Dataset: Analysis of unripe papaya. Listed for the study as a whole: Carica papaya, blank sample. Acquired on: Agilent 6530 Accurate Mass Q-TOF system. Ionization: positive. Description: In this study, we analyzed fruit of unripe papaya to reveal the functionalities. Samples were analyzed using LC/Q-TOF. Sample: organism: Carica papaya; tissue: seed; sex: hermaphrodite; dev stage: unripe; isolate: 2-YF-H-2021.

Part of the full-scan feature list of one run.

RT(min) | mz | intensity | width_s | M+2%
37.70 | 391.286 | 6.3e3 | 1 | -
37.78 | 368.422 | 1.1e4 | 36 | -
37.82 | 369.424 | 3.8e3 | 36 | -
37.88 | 239.127 | 5.0e3 | 18 | -
37.99 | 363.251 | 8.6e3 | 7 | -
37.99 | 419.312 | 1.1e4 | 36 | -
38.02 | 239.127 | 4.9e3 | 19 | -
38.12 | 163.074 | 4.8e3 | 36 | -
38.35 | 628.189 | 5.5e3 | 6 | -
38.46 | 368.421 | 1.1e4 | 152 | -
38.46 | 510.411 | 1.3e4 | 20 | 12
38.50 | 343.281 | 4.2e3 | 7 | -
38.62 | 239.126 | 4.6e3 | 108 | -
38.67 | 163.073 | 4.7e3 | 106 | -
38.80 | 419.312 | 1.2e4 | 91 | -
39.67 | 933.766 | 7.8e3 | 24 | -
39.77 | 531.403 | 4.5e3 | 15 | -
39.80 | 429.380 | 4.9e3 | 15 | -
39.83 | 458.415 | 9.9e3 | 17 | -
39.86 | 485.426 | 1.9e4 | 16 | -
39.86 | 444.400 | 3.2e4 | 17 | -
39.86 | 449.351 | 3.7e3 | 15 | -
39.87 | 427.374 | 9.5e4 | 16 | -
39.88 | 486.430 | 7.8e3 | 15 | -
39.88 | 185.115 | 4.8e3 | 18 | -
40.02 | 371.312 | 1.1e4 | 8 | -
40.15 | 429.236 | 5.7e3 | 10 | -
40.16 | 392.284 | 8.9e4 | 10 | -
40.16 | 449.334 | 7.2e3 | 16 | -
40.16 | 150.025 | 3.9e3 | 9 | -
40.17 | 391.281 | 3.6e5 | 9 | -
40.17 | 279.156 | 1.1e4 | 11 | -
40.17 | 113.131 | 7.5e3 | 9 | -
40.17 | 261.146 | 3.8e3 | 9 | -
40.17 | 167.032 | 5.0e3 | 10 | -
40.17 | 413.263 | 3.9e3 | 9 | -
40.18 | 149.022 | 3.8e4 | 10 | -
40.19 | 422.323 | 6.2e3 | 13 | -
40.25 | 536.161 | 5.1e3 | 19 | -
40.58 | 516.421 | 3.0e4 | 14 | -
